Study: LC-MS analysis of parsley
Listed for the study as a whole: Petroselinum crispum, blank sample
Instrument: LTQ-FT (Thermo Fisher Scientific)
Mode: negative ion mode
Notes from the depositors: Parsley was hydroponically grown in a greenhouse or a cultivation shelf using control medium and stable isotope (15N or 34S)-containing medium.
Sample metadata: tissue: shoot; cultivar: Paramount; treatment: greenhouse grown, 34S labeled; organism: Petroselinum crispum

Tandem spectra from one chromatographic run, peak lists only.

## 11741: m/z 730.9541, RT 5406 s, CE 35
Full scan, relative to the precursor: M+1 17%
268.885 34
277.183 16
280.700 56
296.248 20
318.943 16
331.217 100
380.984 45
431.089 49
434.681 24
469.135 26
481.026 30
499.394 14
515.309 14
558.742 28
568.571 20
619.257 33
669.529 16
685.063 20
685.666 60
710.810 36
713.399 50
716.600 21

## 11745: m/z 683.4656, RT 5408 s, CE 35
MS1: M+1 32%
255.194 29
277.295 100
279.273 6
405.195 4
423.264 12
447.285 20
507.104 4
639.300 5
647.189 4

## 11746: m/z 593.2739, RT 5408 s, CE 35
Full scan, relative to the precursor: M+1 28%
201.237 9
206.979 9
222.999 23
241.061 49
259.056 8
277.257 23
299.151 100
314.974 92
340.970 10
345.991 8
353.031 23
473.271 59
503.089 18
531.447 8
547.614 12
549.399 12
550.267 8
557.644 11
565.048 11
575.483 43
576.313 9
577.331 12

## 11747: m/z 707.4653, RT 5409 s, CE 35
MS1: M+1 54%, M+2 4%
221.213 19
277.178 61
277.969 5
279.247 100
427.307 7
445.235 9
447.387 9
457.244 24
475.311 52
529.195 4
641.979 4
647.250 13
661.153 6
662.790 17
670.224 5
685.964 8
688.762 15
689.414 10

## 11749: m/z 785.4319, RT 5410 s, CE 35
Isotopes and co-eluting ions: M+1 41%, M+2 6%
439.388 4
454.164 100
455.245 55
609.280 5
675.577 5
707.429 21
738.984 11
740.760 5
741.891 6
748.614 10
749.614 22
767.474 6

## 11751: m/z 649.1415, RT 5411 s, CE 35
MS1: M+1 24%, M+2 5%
421.340 5
603.787 5
605.464 8
606.281 100
614.278 4
615.283 5
631.970 7
632.693 4
634.701 4

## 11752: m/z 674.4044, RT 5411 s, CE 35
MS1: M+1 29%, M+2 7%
215.099 80
279.265 100
412.005 4
476.424 30
606.316 7
613.780 6
628.161 7
630.445 6
652.171 4
654.149 5

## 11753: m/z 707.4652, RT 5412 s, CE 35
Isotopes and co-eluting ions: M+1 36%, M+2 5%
221.137 26
239.263 14
249.106 6
253.167 5
277.346 58
279.202 100
445.300 4
447.300 11
457.169 24
475.315 41
486.419 6
587.762 5
644.991 5
647.385 5
649.564 4
659.096 8
661.025 5
662.741 12
686.644 8
689.308 11

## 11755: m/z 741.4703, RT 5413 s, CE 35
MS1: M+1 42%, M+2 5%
277.269 14
279.178 5
505.268 100

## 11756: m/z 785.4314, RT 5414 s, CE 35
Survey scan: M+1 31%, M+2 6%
270.949 6
279.147 5
439.166 6
440.067 7
453.297 5
454.183 100
455.246 76
485.144 5
566.989 7
633.197 11
645.382 13
689.359 12
693.715 4
697.626 6
707.465 51
710.636 6
724.671 10
739.347 17
740.920 10
747.559 5
749.427 53
767.421 10

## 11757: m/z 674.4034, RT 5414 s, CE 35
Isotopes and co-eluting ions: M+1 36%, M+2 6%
215.236 78
279.288 100
476.393 28
606.173 5

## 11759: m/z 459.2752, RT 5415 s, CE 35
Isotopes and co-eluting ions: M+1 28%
144.965 100
163.082 8
313.282 18
385.413 4
415.256 15
441.299 13
443.496 5

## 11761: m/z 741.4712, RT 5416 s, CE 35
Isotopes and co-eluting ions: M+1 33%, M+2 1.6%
277.253 11
505.281 100

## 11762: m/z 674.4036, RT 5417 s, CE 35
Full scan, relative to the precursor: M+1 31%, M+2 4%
215.139 63
279.337 100
412.075 5
476.265 36
655.402 4

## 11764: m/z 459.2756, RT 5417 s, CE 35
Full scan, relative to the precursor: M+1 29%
144.998 100
162.981 5
313.371 12
413.362 6
415.413 7
440.974 5
443.455 4

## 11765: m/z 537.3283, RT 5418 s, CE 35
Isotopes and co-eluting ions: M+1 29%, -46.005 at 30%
253.211 7
255.303 31
475.419 5
491.076 100
493.065 8
519.564 8
521.339 6

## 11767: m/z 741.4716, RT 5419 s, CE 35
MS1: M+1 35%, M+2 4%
277.255 17
279.159 5
505.390 100

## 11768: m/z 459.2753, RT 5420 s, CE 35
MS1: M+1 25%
145.018 100
205.109 5
313.268 12
441.180 16

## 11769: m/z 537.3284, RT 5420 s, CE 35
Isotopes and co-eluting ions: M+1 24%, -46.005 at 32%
253.125 6
255.305 35
491.099 100

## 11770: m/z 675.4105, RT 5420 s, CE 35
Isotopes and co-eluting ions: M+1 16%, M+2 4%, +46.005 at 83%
215.122 90
216.137 30
279.326 100
280.343 59
421.285 6
433.224 7
439.262 76
459.241 11
476.281 24
477.320 30
583.098 7
631.478 12
652.577 6
654.942 8
657.592 7

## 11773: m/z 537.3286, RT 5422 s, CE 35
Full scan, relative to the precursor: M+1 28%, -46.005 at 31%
253.167 7
255.321 40
491.119 100
519.267 6

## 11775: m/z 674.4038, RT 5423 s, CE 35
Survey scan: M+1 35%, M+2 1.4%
211.210 8
215.193 100
216.195 34
279.180 91
280.154 56
343.117 6
412.214 9
415.183 7
439.213 86
476.297 42
477.330 28
591.108 5
601.629 5
607.439 8
629.444 6
631.027 7
655.032 10
657.484 9

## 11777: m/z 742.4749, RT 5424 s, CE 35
277.204 14
505.313 100
506.433 49
674.331 6

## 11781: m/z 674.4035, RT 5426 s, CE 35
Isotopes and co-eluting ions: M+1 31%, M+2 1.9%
211.220 9
215.133 86
216.191 34
279.290 100
280.320 53
394.308 13
439.286 63
476.240 29
477.366 16
601.372 5
628.995 11
630.907 5
631.777 5
639.038 5
657.568 6

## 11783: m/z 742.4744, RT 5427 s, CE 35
277.188 13
278.281 5
412.259 4
505.258 100
506.269 43
674.488 5

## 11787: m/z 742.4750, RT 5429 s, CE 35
277.268 12
505.307 100
506.371 58
674.374 6

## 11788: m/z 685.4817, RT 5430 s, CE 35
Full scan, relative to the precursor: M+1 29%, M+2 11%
227.289 6
255.283 22
279.336 100
280.347 14
423.344 8
424.232 5
668.089 5

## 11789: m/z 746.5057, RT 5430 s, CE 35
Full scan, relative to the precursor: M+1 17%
255.157 77
279.221 100
280.332 41
293.182 5
347.812 8
355.336 5
391.953 7
415.191 28
416.099 15
417.172 4
424.109 11
452.008 4
484.562 6
489.574 10
507.395 22
508.321 7
509.383 20
510.427 21
559.303 7
681.932 16
720.739 6
728.259 11

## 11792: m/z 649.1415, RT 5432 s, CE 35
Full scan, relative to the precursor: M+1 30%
459.145 7
587.638 8
605.220 100
630.982 4

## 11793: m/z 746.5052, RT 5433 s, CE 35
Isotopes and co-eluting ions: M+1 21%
255.259 77
256.284 27
262.162 6
279.313 100
280.296 35
415.365 12
416.140 11
465.375 12
483.288 6
484.450 7
489.407 19
506.780 7
507.433 13
508.452 28
509.308 35
510.399 11
682.102 25
682.953 5
727.621 7
728.531 8

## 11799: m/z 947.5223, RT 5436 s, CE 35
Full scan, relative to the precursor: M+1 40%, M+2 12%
340.230 62
412.898 39
643.370 67
655.291 37
673.736 72
687.042 55
739.546 55
760.215 61
763.492 34
795.063 50
801.693 62
833.925 39
862.964 74
882.846 34
928.956 100

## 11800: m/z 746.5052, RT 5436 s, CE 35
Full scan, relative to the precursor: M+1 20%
255.304 56
256.302 32
279.329 100
280.255 23
293.325 4
343.347 4
415.361 20
416.377 8
465.361 13
484.539 5
490.201 11
507.458 23
508.259 7
509.386 39
510.515 7
672.351 4
681.957 18
700.545 6
717.030 7
726.232 7
728.488 7

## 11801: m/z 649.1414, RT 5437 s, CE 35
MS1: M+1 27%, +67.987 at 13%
545.184 7
558.195 9
573.378 5
593.504 6
605.124 100
605.743 11
631.508 23

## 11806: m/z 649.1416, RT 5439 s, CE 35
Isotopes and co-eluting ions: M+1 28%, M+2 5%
325.284 6
393.423 5
507.413 5
563.199 4
565.143 7
569.456 8
580.364 10
587.549 7
589.554 7
594.923 8
602.618 7
605.268 100
612.242 7
613.332 6
630.337 7
631.163 22
631.823 18

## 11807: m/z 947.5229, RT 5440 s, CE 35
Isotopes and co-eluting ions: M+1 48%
393.218 21
429.141 35
519.172 37
627.721 44
693.686 29
752.492 87
763.042 34
779.347 62
791.555 39
861.071 23
869.105 50
885.208 30
902.872 100
929.305 71

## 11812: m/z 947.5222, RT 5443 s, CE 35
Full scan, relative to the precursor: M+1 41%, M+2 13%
545.592 36
663.946 36
707.649 100
761.539 22
859.714 24
902.551 47

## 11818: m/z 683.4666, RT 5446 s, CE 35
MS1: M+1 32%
250.273 4
251.238 15
255.312 29
277.281 100
279.111 6
423.246 18
431.426 12
445.246 5
447.320 8
449.296 37
615.194 5
624.360 6
637.452 8
647.458 5
665.494 12

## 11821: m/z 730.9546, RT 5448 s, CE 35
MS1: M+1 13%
217.206 23
219.150 24
240.840 10
279.181 11
281.069 100
331.113 39
339.225 18
383.034 18
417.470 9
418.828 13
431.452 54
481.021 22
504.411 14
535.339 11
536.410 21
646.221 17
664.740 15
665.935 12
684.288 43
700.669 9
701.806 13
713.845 20

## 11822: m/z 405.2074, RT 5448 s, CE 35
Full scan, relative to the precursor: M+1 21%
145.102 14
163.078 12
175.000 6
233.073 7
289.269 10
290.179 6
299.190 34
303.375 7
304.250 11
307.290 11
311.289 13
333.399 10
334.899 9
345.348 10
349.201 22
358.972 12
361.286 46
363.300 14
377.276 12
387.267 100
388.368 7
389.338 6

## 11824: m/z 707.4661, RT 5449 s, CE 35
221.253 20
239.106 17
249.244 11
277.199 95
445.338 18
447.266 13
457.226 41
475.296 100
476.498 4
549.737 9
612.836 4
621.109 5
647.311 5
657.354 6
661.299 4
662.186 6
663.045 18
671.383 7
689.209 8

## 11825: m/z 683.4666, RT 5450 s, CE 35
251.258 21
255.149 42
277.299 100
343.282 5
423.285 10
447.331 23
449.309 64
594.323 4
636.656 11
664.537 4
665.499 17

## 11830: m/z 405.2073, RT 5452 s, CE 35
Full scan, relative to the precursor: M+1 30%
145.008 30
175.117 11
260.258 10
278.254 8
289.230 22
290.111 11
299.361 45
304.302 26
307.227 33
311.132 14
333.295 37
334.398 10
345.261 12
347.322 10
349.296 58
359.188 10
361.391 56
376.314 15
377.328 52
387.346 100
388.455 18
389.400 14

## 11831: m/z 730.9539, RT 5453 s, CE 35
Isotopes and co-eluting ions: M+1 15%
219.004 44
269.029 22
280.726 100
283.108 28
330.936 46
369.133 28
380.941 58
419.121 23
431.111 49
432.380 34
495.080 54
530.538 42
531.352 56
536.865 26
581.044 31
665.638 22
666.571 23
683.349 98
711.046 45
712.235 79
713.198 53
715.699 56

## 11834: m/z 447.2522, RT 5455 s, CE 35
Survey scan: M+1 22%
279.270 100

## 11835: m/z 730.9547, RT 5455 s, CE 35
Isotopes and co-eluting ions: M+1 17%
219.024 59
269.075 87
280.948 77
330.954 68
381.090 91
404.960 32
410.159 37
430.866 37
458.305 34
477.475 75
479.524 30
495.373 49
507.505 39
631.491 43
642.387 100
663.228 31
666.120 70
684.544 81
686.618 99
687.356 30
712.351 49
713.097 34

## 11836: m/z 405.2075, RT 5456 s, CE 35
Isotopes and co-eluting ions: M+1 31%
144.911 26
163.102 15
247.059 6
255.304 6
289.267 8
299.292 18
303.321 6
304.187 8
311.388 13
327.225 10
332.188 7
333.293 20
335.234 7
348.415 8
349.375 36
361.336 41
363.243 10
376.245 10
377.304 39
386.691 11
387.350 100
388.411 9

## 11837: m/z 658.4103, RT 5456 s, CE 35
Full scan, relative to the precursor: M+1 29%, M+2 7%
201.157 97
277.282 100
317.139 6
377.144 7
474.372 46
537.525 4
552.234 9
596.259 14
622.127 6

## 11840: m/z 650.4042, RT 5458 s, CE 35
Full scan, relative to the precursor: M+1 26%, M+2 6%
215.102 100
255.290 55
394.334 7
434.332 4
452.211 36
521.102 5
603.720 5
605.282 6
606.254 43
632.712 8

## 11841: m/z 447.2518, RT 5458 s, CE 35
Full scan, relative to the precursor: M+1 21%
279.338 100

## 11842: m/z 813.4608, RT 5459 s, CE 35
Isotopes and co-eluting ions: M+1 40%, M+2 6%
277.168 9
365.452 6
533.458 9
534.661 11
535.382 100
536.245 5
561.372 45
562.439 5
579.292 6
745.473 17
777.592 6
792.912 5
795.198 4

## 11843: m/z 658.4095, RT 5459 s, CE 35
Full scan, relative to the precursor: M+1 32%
201.173 98
277.253 100
303.077 4
360.327 4
380.251 15
388.268 6
398.360 17
404.715 7
456.292 6
474.289 38
484.140 4
512.162 4
576.318 6
600.477 6
611.988 9
614.318 6
622.078 7
639.787 8
640.556 12

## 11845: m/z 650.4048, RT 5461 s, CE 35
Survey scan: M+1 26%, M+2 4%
215.161 100
255.241 73
412.169 5
434.343 4
452.258 40
604.188 7
606.164 41

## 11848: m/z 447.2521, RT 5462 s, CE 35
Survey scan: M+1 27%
279.242 100

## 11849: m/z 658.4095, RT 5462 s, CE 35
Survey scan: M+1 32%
201.173 100
343.073 4
388.271 8
456.093 6
474.304 24
554.594 4
571.084 9
595.396 9
612.555 6
614.190 5
616.003 12
639.543 10
640.508 9
641.408 6

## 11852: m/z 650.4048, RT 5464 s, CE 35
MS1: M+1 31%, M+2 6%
215.235 100
255.290 64
412.235 5
452.318 39
606.276 27

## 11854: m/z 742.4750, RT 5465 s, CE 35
277.346 9
412.231 5
505.266 100
506.289 56

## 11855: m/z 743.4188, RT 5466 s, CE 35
277.231 5
279.326 15
483.267 4
505.457 26
506.436 44
507.298 100

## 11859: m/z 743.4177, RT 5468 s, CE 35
279.252 13
505.363 19
506.360 22
507.321 100

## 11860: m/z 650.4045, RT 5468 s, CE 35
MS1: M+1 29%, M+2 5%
215.122 100
216.192 36
255.209 76
412.311 8
452.162 32
453.385 34
571.768 7
573.608 17
577.205 5
591.473 4
605.047 8
607.222 9
620.385 4
631.028 4
633.364 16

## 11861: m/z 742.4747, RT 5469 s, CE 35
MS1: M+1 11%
412.370 5
505.269 100
506.348 45

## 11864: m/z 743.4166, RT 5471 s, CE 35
277.307 5
279.344 12
505.262 17
506.324 33
507.407 100
665.259 5

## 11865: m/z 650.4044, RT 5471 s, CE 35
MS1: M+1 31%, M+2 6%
215.182 100
216.069 26
255.236 57
394.436 4
452.385 16
453.302 18
607.181 10

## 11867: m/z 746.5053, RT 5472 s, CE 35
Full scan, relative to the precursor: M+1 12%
224.964 7
255.261 69
256.291 27
279.223 100
280.314 70
293.324 8
391.244 19
415.336 24
466.196 13
475.411 4
484.179 5
489.445 32
490.379 8
507.550 41
508.730 18
509.433 26
510.230 19
572.919 8
640.724 4
682.040 20
725.825 6
728.596 21
